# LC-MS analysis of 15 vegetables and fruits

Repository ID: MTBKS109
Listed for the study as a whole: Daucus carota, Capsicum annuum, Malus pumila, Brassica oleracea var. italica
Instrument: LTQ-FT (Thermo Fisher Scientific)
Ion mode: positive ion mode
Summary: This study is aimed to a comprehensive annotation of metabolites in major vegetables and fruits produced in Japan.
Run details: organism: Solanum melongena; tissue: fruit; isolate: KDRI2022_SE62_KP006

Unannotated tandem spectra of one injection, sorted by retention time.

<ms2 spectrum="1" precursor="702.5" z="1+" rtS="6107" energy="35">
<mz_values>685.3 315.0 503.3 641.3 271.1 597.3 309.1 265.1 353.2 221.1</mz_values>
<intensity_values>100 7 7 5 4 4 3 3 3 3</intensity_values>
</ms2>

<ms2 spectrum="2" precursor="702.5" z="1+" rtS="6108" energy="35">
<mz_values>685.3 686.3 315.1 503.3 271.1 309.1 265.1 641.3 597.2 353.2 397.2</mz_values>
<intensity_values>100 25 8 6 4 4 3 3 2 2 2</intensity_values>
</ms2>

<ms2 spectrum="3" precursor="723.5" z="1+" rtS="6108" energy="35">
<mz_values>705.5 704.6 673.4 691.4 257.3 687.5 655.4 662.1 634.3 275.1 293.0 679.5 519.9 686.5 226.3 277.3 674.3 429.6 211.1 688.3 615.5 534.6 529.2 270.2 538.4 379.3 531.6 569.2</mz_values>
<intensity_values>100 57 30 25 16 16 16 16 14 13 12 12 12 12 11 11 10 10 9 8 8 8 8 7 7 6 6 6</intensity_values>
</ms2>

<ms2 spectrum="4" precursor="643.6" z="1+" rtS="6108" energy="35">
<mz_values>335.4 625.6 336.4 555.4 624.9 597.7 598.9 531.5 332.5 333.3 409.7 626.4 529.5 611.5 372.2 349.2 541.3 317.5 308.7 599.6 543.6 572.9 590.5 362.2 643.4 501.2 356.1 513.2</mz_values>
<intensity_values>100 56 25 12 12 10 8 8 7 7 6 6 6 5 5 5 5 5 4 4 4 4 4 4 3 3 3 3</intensity_values>
</ms2>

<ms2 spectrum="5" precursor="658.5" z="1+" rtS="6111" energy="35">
<mz_values>641.2 315.1 459.2 271.1 309.1 597.3 553.2 264.9 221.1</mz_values>
<intensity_values>100 8 7 4 4 3 3 3 3</intensity_values>
</ms2>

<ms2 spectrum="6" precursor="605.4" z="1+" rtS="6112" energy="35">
<mz_values>293.3 587.5 295.2 545.4 277.1 569.2 257.2 546.0 475.4 275.4 515.6 297.3 551.4 489.2 287.2 252.0 596.1 533.6 401.5 417.4 327.4 259.3 471.5 531.1 571.4 381.2 225.5 311.2</mz_values>
<intensity_values>100 48 17 11 7 5 4 4 4 4 4 4 3 3 3 3 3 3 3 3 2 2 2 2 2 2 2 2</intensity_values>
</ms2>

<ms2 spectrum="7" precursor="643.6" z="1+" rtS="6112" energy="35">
<mz_values>335.4 336.4 625.5 555.4 349.3 597.4 626.5 351.3 331.2 308.3 599.4 615.6 389.3 515.3 607.3 529.5 461.3 284.9 372.0 473.2 224.1 282.2 221.0 611.1 624.4 295.4 537.0 314.8</mz_values>
<intensity_values>100 29 26 13 10 9 7 5 5 5 4 4 3 3 3 3 3 3 3 3 3 3 3 2 2 2 2 2</intensity_values>
</ms2>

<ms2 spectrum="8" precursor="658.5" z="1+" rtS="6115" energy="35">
<mz_values>641.2 459.3 315.1 271.1 597.3 221.1 309.1 553.3 265.1 353.0</mz_values>
<intensity_values>100 8 6 4 3 3 2 2 2 2</intensity_values>
</ms2>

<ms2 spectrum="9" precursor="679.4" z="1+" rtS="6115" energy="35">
<mz_values>661.5 660.7 623.3 643.0 647.6 651.4 567.2 611.5 593.3 618.7 361.1 293.2 619.5 605.3 533.5 615.3 617.7 652.1 295.3 551.6 277.1 385.1 348.2 598.5 350.3 309.4 670.5 227.9</mz_values>
<intensity_values>100 72 69 19 15 14 13 13 12 12 10 10 10 10 9 9 9 9 9 8 7 7 7 7 6 6 6 6</intensity_values>
</ms2>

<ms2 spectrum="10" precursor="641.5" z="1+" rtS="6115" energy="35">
<mz_values>622.5 623.4 282.3 315.2 594.6 459.3 553.4 612.5 271.2 597.3 390.3 333.4 371.1 389.2 407.7 221.0 391.2 595.6 509.2 265.2 588.4 311.2 283.1 309.2 295.1 408.8 372.2 415.2</mz_values>
<intensity_values>100 91 85 55 54 51 51 45 42 39 38 37 29 26 23 22 22 21 21 20 19 19 18 18 17 16 15 14</intensity_values>
</ms2>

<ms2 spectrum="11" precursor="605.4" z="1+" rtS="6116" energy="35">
<mz_values>293.2 587.6 545.3 586.9 277.3 295.2 311.1 569.6 573.3 577.5 547.6 605.5 489.3 473.5 546.6 433.3 588.6 403.2 435.3 269.0 375.2 323.3 341.2 493.2 549.2 307.5 387.1 353.2</mz_values>
<intensity_values>100 54 27 15 14 11 10 10 9 9 8 7 6 6 6 5 4 4 4 4 3 3 3 3 3 3 3 3</intensity_values>
</ms2>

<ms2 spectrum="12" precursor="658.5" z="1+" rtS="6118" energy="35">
<mz_values>641.2 459.3 315.1 553.3 309.2 265.1 597.3 271.1 353.1</mz_values>
<intensity_values>100 8 7 4 4 4 3 3 3</intensity_values>
</ms2>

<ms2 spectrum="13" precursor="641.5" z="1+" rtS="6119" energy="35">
<mz_values>622.5 282.2 459.2 333.4 623.4 594.6 315.0 597.3 265.1 389.2 612.4 271.1 390.3 371.2 221.0 372.4 335.4 613.6 595.6 353.0 309.2 553.3 334.4 387.4 397.2 605.4 314.4 407.0</mz_values>
<intensity_values>100 87 68 56 54 48 47 39 33 33 30 29 25 24 22 21 20 19 18 16 15 13 13 12 11 10 10 10</intensity_values>
</ms2>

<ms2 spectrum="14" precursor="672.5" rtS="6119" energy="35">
<mz_values>641.3 459.2 315.1 597.2 654.4 271.0 640.6 221.1 295.2 309.1 353.0 265.1 553.2 371.2 623.2 653.5 655.3 441.1 465.3 377.3 509.1 421.2 415.2 397.1</mz_values>
<intensity_values>100 14 14 12 11 8 6 5 5 5 5 4 4 4 3 3 3 3 2 2 2 2 2 2</intensity_values>
</ms2>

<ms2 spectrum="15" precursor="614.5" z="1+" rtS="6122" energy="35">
<mz_values>597.2 415.3 315.0 271.0 553.3 509.3 265.1 309.0 221.1</mz_values>
<intensity_values>100 8 6 3 3 3 2 2 2</intensity_values>
</ms2>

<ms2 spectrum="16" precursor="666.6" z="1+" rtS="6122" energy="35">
<mz_values>597.3 649.4 648.7 605.3 389.2 650.3 369.3 401.2 618.4 308.5 373.5 625.3 415.5 278.2 296.1 600.3 607.4 414.8 449.3 556.3 621.3 305.0 311.4 465.4 275.2 337.1 629.6 492.9</mz_values>
<intensity_values>100 36 13 7 7 6 6 5 5 5 4 4 4 4 4 4 4 3 3 3 3 3 3 3 3 2 2 2</intensity_values>
</ms2>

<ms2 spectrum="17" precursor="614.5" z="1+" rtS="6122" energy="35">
<mz_values>598.3 597.4 416.3 415.2 316.0 315.1 510.3 554.4 307.2 272.2 271.2</mz_values>
<intensity_values>100 26 7 5 4 3 2 2 2 2 2</intensity_values>
</ms2>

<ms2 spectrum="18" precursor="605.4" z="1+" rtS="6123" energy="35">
<mz_values>293.2 587.4 277.3 295.3 569.4 545.3 311.1 547.4 275.3 247.2 472.5 533.3 551.4 403.7 257.3 535.2 573.4 327.4 445.3 310.2 511.2 289.6 276.1 231.1 415.2 349.2 473.5</mz_values>
<intensity_values>100 39 15 14 13 11 8 7 6 5 4 4 3 3 3 3 3 3 3 2 2 2 2 2 2 2 2</intensity_values>
</ms2>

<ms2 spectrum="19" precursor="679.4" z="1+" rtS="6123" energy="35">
<mz_values>660.8 661.6 623.3 619.6 643.5 642.6 633.4 605.3 647.5 634.9 384.2 233.2 629.7 275.4 507.6 601.6 446.5 538.7 622.3 409.1 347.4 369.1 607.2 382.5 384.8 648.4 447.5 417.4</mz_values>
<intensity_values>100 50 31 14 13 12 12 12 11 11 11 10 9 8 7 7 7 6 6 6 6 6 5 5 5 5 5 5</intensity_values>
</ms2>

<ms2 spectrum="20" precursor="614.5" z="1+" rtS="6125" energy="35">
<mz_values>597.2 415.2 315.0 271.1 509.3 553.3 265.1</mz_values>
<intensity_values>100 7 7 4 3 3 2</intensity_values>
</ms2>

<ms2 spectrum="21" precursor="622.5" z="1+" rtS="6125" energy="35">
<mz_values>604.5 562.4 586.3 594.3 532.1 563.3 622.7 605.4 503.0 535.2 587.2 355.3 277.0 603.7 370.3 225.0 488.3 510.4 590.4 206.9 536.0 431.6 411.2 339.2 479.5 577.3 413.4 242.0</mz_values>
<intensity_values>100 45 41 23 18 18 17 17 16 15 14 12 9 9 8 8 7 7 7 7 7 7 7 6 6 6 6 6</intensity_values>
</ms2>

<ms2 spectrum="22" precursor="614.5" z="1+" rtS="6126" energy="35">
<mz_values>598.3 597.6 416.2 315.1 415.2 316.0 271.0 554.3 265.1 272.0 510.4</mz_values>
<intensity_values>100 42 6 5 4 4 3 3 3 2 2</intensity_values>
</ms2>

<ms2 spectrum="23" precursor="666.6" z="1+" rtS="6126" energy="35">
<mz_values>597.2 649.7 649.0 618.3 415.2 337.2 389.1 623.4 605.6 600.1 356.2 576.5 309.4</mz_values>
<intensity_values>100 21 12 8 5 4 4 4 3 3 2 2 2</intensity_values>
</ms2>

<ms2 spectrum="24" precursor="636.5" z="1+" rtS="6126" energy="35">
<mz_values>293.2 275.2 605.1 295.2 277.2 587.2 577.3 569.6 618.6 471.3 487.4 469.3 617.7 551.3 259.0 533.2 415.4 593.5 294.4 429.4 586.5 241.2 568.8 311.2 257.1 185.0 590.2</mz_values>
<intensity_values>100 53 53 51 50 26 20 10 10 8 7 6 6 5 4 4 4 4 4 3 3 3 3 3 3 2 2</intensity_values>
</ms2>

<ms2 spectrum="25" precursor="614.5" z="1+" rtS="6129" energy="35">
<mz_values>597.2 415.2 315.0 271.1 265.0 509.3 553.2</mz_values>
<intensity_values>100 8 7 4 3 3 2</intensity_values>
</ms2>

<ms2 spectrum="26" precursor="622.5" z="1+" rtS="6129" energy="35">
<mz_values>604.6 295.2 563.3 562.3 603.9 605.3 550.5 573.4 309.4 277.2 564.5 281.0 366.4 586.4 275.1 591.4 544.5 210.9 522.2 357.4 590.4 383.1 194.9 315.4 237.0 301.3 338.7 537.2</mz_values>
<intensity_values>100 68 63 59 51 49 40 39 34 32 24 22 22 22 21 21 21 20 19 17 17 16 15 15 14 14 14 14</intensity_values>
</ms2>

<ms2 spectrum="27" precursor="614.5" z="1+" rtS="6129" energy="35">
<mz_values>598.3 597.7 415.1 416.3 554.2 315.3 316.0 510.3 271.1 265.0 272.1</mz_values>
<intensity_values>100 39 6 5 4 4 3 3 2 2 2</intensity_values>
</ms2>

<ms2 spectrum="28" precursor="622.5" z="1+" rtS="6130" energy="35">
<mz_values>605.5 563.4 604.6 564.3 553.2 606.4 371.3 567.1 579.3 507.3 467.4 437.1 518.3 280.9 587.3 595.5 293.4 577.5 511.2 329.6 390.4 425.4 591.4 291.4 537.3 505.2 533.2 349.5</mz_values>
<intensity_values>100 60 35 28 24 21 21 18 16 15 13 13 12 12 12 10 10 9 8 7 7 7 7 6 6 6 6 6</intensity_values>
</ms2>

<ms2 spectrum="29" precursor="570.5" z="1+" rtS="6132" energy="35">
<mz_values>553.2 371.2 315.1 271.1</mz_values>
<intensity_values>100 8 5 3</intensity_values>
</ms2>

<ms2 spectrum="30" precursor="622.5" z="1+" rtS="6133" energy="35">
<mz_values>604.6 563.4 295.2 587.2 605.4 293.2 590.3 603.7 562.2 591.4 586.4 594.2 378.4 508.7 379.3 436.5 579.4 559.5 606.4 503.1 343.4 569.0 331.2 368.1 457.0 369.5 492.5 582.7</mz_values>
<intensity_values>100 47 41 40 38 32 21 17 17 16 15 14 12 11 11 10 10 10 10 10 9 8 7 7 7 7 6 6</intensity_values>
</ms2>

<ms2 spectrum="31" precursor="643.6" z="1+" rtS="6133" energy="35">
<mz_values>335.4 625.4 598.4 336.5 308.4 597.4 607.4 317.2 266.8 611.3 349.2 562.1 471.8 400.3 626.5 567.3 415.2 367.3 333.4 519.7 489.6 483.4 363.3 331.2 365.4 371.2 355.2 543.5</mz_values>
<intensity_values>100 51 31 25 16 13 12 11 8 7 7 6 6 6 5 5 5 5 5 4 4 4 4 4 4 3 3 3</intensity_values>
</ms2>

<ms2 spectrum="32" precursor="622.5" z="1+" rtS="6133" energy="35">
<mz_values>554.2 564.4 606.0 607.4 606.7 333.3 589.4 575.3 295.3 580.3 588.4 355.2 552.8 593.5 372.3 581.5 332.2 265.3 592.1 330.4 371.0 565.2 568.3 266.8 317.3 597.7 349.4 354.2</mz_values>
<intensity_values>100 68 56 46 46 45 37 30 25 25 25 24 21 19 18 16 14 12 12 11 11 11 10 10 10 10 9 9</intensity_values>
</ms2>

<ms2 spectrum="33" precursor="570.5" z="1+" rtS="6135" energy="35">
<mz_values>553.2 371.3 315.0 271.1</mz_values>
<intensity_values>100 7 4 3</intensity_values>
</ms2>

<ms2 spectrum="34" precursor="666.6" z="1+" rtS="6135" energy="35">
<mz_values>648.2 617.5 291.3 599.4 293.3 305.2 295.3 649.0 277.2 311.4 616.5 635.0 603.2 585.4 631.4 307.0 279.2 610.3 649.7 540.8 309.2 469.4 255.3 325.1 534.2 630.6 275.2 498.2</mz_values>
<intensity_values>100 84 80 68 67 66 64 61 60 45 45 44 39 37 36 35 35 35 34 33 31 30 29 23 23 21 21 20</intensity_values>
</ms2>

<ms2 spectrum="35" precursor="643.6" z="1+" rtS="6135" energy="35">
<mz_values>335.4 625.4 336.4 611.4 597.8 365.3 308.4 598.5 301.2 349.2 585.4 309.3 541.3 509.6 317.2 363.3 275.2 516.2 599.4 333.3 457.4 572.9 467.8 626.1 555.6 527.3 472.1 498.2</mz_values>
<intensity_values>100 45 20 19 14 12 8 7 7 7 5 5 5 5 5 4 4 4 4 4 4 3 3 3 3 3 3 3</intensity_values>
</ms2>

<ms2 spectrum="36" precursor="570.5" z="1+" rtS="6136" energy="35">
<mz_values>553.2 554.3 371.2 315.0 271.1</mz_values>
<intensity_values>100 23 6 4 3</intensity_values>
</ms2>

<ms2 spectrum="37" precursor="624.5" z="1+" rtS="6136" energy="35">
<mz_values>606.5 554.3 607.4 589.0 580.5 565.3 564.4 593.4 605.6 596.6 333.2 550.3 295.2 575.4 568.6 371.3 315.3 372.7 370.3 592.7 385.4 557.5 552.4 340.3 417.5 449.4 551.4 587.9</mz_values>
<intensity_values>100 99 70 56 49 46 43 41 37 30 29 28 24 22 21 18 17 17 16 14 13 12 12 12 12 12 11 11</intensity_values>
</ms2>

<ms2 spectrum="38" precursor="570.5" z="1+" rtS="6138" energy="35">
<mz_values>553.2 371.2 315.1 271.0</mz_values>
<intensity_values>100 6 4 3</intensity_values>
</ms2>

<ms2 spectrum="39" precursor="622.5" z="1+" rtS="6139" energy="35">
<mz_values>606.5 564.7 333.2 607.5 554.3 605.6 565.6 315.3 563.9 588.7 597.5 552.5 580.4 313.1 575.3 579.4 593.5 295.0 551.4 581.5 527.5 557.2 568.4 331.3 578.7 487.4 277.4 596.3</mz_values>
<intensity_values>100 91 73 71 58 57 48 43 42 38 32 32 31 24 21 21 20 19 18 18 17 16 15 15 15 14 14 14</intensity_values>
</ms2>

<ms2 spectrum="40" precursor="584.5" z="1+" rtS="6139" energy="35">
<mz_values>553.3 371.2 314.9 271.0 509.3 221.0 465.2 177.0 265.0 309.0 565.4 327.2 353.1 566.3 567.3</mz_values>
<intensity_values>100 21 13 11 6 5 5 5 4 4 3 3 3 3 3</intensity_values>
</ms2>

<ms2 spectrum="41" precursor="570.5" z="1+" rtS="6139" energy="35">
<mz_values>553.2 554.2 371.2 315.1 271.0</mz_values>
<intensity_values>100 18 6 4 3</intensity_values>
</ms2>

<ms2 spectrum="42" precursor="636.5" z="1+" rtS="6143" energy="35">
<mz_values>295.1 293.1 587.4 277.2 275.2 569.5 586.6 605.1 551.4 618.6 291.2 239.3 601.4 568.9 487.5 257.2 259.3 617.8 471.1 237.1 185.0 276.2 489.4 241.3 221.0 429.4 249.1 309.1</mz_values>
<intensity_values>100 92 75 67 61 20 13 12 10 8 8 5 5 4 4 4 4 4 3 3 3 3 3 2 2 2 2 2</intensity_values>
</ms2>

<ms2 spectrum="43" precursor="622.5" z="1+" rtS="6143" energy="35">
<mz_values>563.3 605.5 604.6 564.4 591.3 553.4 587.9 371.3 595.3 606.3 475.5 493.3 287.0 477.2 330.4 579.3 588.5 333.4 491.2 580.4 375.5 203.2 410.6 284.5 293.3 433.0 577.5 307.4</mz_values>
<intensity_values>100 60 46 38 34 26 20 18 15 13 11 10 10 9 9 9 9 9 8 7 7 7 7 7 7 7 7 6</intensity_values>
</ms2>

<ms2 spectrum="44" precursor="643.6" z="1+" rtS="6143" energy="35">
<mz_values>625.4 335.5 599.3 611.1 626.6 567.3 336.4 363.2 573.0 527.1 308.3 349.3 301.1 334.5 597.8 327.3 365.5 317.4 576.4 371.7 543.5 483.4 347.1 295.5 223.2 455.6 475.7 449.4</mz_values>
<intensity_values>100 64 58 36 26 20 15 14 13 11 11 10 8 8 7 6 5 5 4 4 4 4 4 4 4 3 3 3</intensity_values>
</ms2>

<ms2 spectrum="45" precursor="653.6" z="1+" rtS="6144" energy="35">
<mz_values>383.3 635.5 634.7 389.2 401.1 215.1 201.0 219.0 355.3 295.2 369.1 371.2 621.3 291.3 333.3 229.1 277.3 617.5 603.2 604.3 186.9 341.2 636.7 296.2 407.0 306.2 305.2 285.2</mz_values>
<intensity_values>100 77 26 22 22 17 17 16 11 11 10 10 10 9 9 9 9 9 8 7 7 7 7 6 6 5 5 5</intensity_values>
</ms2>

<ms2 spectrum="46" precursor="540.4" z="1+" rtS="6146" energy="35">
<mz_values>509.2 327.2 522.6 315.0 288.3 271.2 270.2 421.2 283.1 177.1 221.0 265.1 465.3</mz_values>
<intensity_values>100 15 11 10 7 6 5 3 3 3 2 2 2</intensity_values>
</ms2>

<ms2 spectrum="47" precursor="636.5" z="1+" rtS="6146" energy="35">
<mz_values>295.2 277.2 587.4 293.2 275.2 569.4 291.3 619.2 605.3 551.1 601.2 259.3 273.3 586.6 618.5 617.7 257.2 604.6 311.1 185.0 239.2 429.3 447.4</mz_values>
<intensity_values>100 66 61 56 47 21 12 12 11 7 6 5 5 5 4 4 4 3 3 3 2 2 2</intensity_values>
</ms2>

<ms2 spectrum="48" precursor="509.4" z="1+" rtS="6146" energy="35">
<mz_values>327.1 315.0 270.9 421.3 177.1 491.4 465.4 492.6 220.9 227.1 265.0 239.1 490.4 309.2 183.1 283.2 160.9 355.2 195.2 244.3 462.9</mz_values>
<intensity_values>100 50 34 28 27 19 19 14 13 11 9 7 6 5 4 4 3 3 3 2 2</intensity_values>
</ms2>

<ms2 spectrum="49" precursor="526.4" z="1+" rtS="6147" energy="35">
<mz_values>510.2 316.1 327.2</mz_values>
<intensity_values>100 3 3</intensity_values>
</ms2>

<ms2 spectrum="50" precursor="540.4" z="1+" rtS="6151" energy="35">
<mz_values>509.2 522.5 327.2 314.9 271.1 270.2 288.3 221.0 282.3 210.1 465.2 177.0 421.2 309.1 281.4</mz_values>
<intensity_values>100 22 16 14 7 6 5 4 4 4 3 3 3 2 2</intensity_values>
</ms2>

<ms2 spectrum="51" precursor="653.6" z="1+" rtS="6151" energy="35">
<mz_values>383.3 621.2 635.7 634.9 401.1 215.0 604.1 389.2 201.0 369.0 355.2 277.2 229.0 186.9 333.2 190.9 407.1 291.2 218.9 617.9 341.4 205.0 586.3 359.2 306.2 618.7 327.2 350.9</mz_values>
<intensity_values>100 54 43 40 24 20 19 17 16 15 14 11 10 10 9 9 9 8 8 7 7 7 7 7 6 6 6 6</intensity_values>
</ms2>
